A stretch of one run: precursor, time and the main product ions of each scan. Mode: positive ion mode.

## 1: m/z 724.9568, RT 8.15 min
mass/charge	relative abundance
133.083	94
247.203	93
291.233	100

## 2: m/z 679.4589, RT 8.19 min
mass/charge	relative abundance
133.084	4
679.458	100

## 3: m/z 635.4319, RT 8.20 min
mass/charge	relative abundance
133.083	2
177.104	3
635.432	100

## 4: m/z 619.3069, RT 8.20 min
mass/charge	relative abundance
133.085	5
499.361	5
617.363	31
619.307	100

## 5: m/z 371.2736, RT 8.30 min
mass/charge	relative abundance
283.262	12
310.307	49
311.312	19
354.332	6
371.273	100

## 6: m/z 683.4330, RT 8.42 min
mass/charge	relative abundance
683.432	100

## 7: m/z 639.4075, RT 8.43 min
mass/charge	relative abundance
639.407	100
639.508	5

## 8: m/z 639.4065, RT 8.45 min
mass/charge	relative abundance
639.407	100

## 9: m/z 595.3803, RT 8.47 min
mass/charge	relative abundance
155.067	2
595.380	100

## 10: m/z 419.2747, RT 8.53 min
mass/charge	relative abundance
293.137	4
297.274	19
298.278	11
419.274	100

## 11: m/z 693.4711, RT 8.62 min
mass/charge	relative abundance
693.473	100

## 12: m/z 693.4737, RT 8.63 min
mass/charge	relative abundance
693.473	100

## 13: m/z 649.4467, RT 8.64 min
mass/charge	relative abundance
649.448	100

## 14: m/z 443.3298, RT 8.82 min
mass/charge	relative abundance
309.275	35
310.281	8
311.279	5
443.329	100

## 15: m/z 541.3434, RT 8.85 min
mass/charge	relative abundance
133.084	8
177.108	7
283.258	7
289.164	10
333.178	7
340.320	9
377.217	7
523.263	5
541.341	100

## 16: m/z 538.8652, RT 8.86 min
mass/charge	relative abundance
133.087	93
144.076	92
166.090	53
177.108	100
188.098	99
333.180	52
340.322	60
377.209	48
516.319	40

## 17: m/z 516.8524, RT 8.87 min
mass/charge	relative abundance
133.087	100
144.079	54
166.088	49
177.110	44
178.113	21
187.128	29
188.103	22
221.139	26
265.157	27
289.153	38
315.287	21
333.185	65
375.186	32
377.211	34
437.222	26
481.256	27

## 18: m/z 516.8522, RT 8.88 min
mass/charge	relative abundance
133.085	100
144.075	79
155.100	44
166.085	38
177.109	99
187.129	51
188.103	35
221.136	34
283.261	35
333.186	89
377.208	65

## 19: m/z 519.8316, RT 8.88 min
mass/charge	relative abundance
133.088	11
144.076	12
162.988	15
177.108	22
333.183	8
359.203	10
419.215	8
517.369	32
519.830	100

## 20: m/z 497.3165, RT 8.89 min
mass/charge	relative abundance
133.086	13
144.073	5
177.111	8
221.136	6
289.158	4
333.186	7
377.212	4
463.256	4
494.319	4
494.810	10
497.316	100

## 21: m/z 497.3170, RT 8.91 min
mass/charge	relative abundance
133.086	7
144.075	11
166.085	4
177.108	9
289.158	4
377.209	5
494.806	4
495.338	5
497.316	100

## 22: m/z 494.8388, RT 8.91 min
mass/charge	relative abundance
133.083	64
144.079	100
166.089	58
177.110	71
188.099	63
289.162	54
377.214	76
421.234	35
427.202	60
458.310	37
481.251	46

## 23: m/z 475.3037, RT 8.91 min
mass/charge	relative abundance
133.084	8
144.074	10
166.085	6
177.112	9
282.279	5
333.182	9
377.205	5
472.282	6
472.796	5
473.341	19
475.303	100

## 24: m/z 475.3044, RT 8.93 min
mass/charge	relative abundance
133.085	7
166.086	9
177.108	13
333.183	11
473.270	5
473.338	14
475.303	100

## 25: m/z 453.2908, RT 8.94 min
mass/charge	relative abundance
144.077	10
177.111	8
333.189	7
450.783	14
453.290	100

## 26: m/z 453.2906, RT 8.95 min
mass/charge	relative abundance
133.084	7
166.087	6
177.107	6
333.184	6
419.220	7
437.235	10
453.290	100

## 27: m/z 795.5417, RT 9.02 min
mass/charge	relative abundance
795.542	100

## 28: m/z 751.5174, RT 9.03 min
mass/charge	relative abundance
177.113	2
751.517	100

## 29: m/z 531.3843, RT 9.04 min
mass/charge	relative abundance
471.240	3
531.385	100

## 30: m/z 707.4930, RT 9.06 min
mass/charge	relative abundance
707.492	100

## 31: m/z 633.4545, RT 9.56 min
mass/charge	relative abundance
633.454	100

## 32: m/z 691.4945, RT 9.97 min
mass/charge	relative abundance
177.108	3
691.494	100

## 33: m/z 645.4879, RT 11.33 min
mass/charge	relative abundance
645.489	100

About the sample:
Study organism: Homo sapiens
Instrument: maXis
Sample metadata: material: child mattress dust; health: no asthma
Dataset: Mattress Dust
Tags: asthma
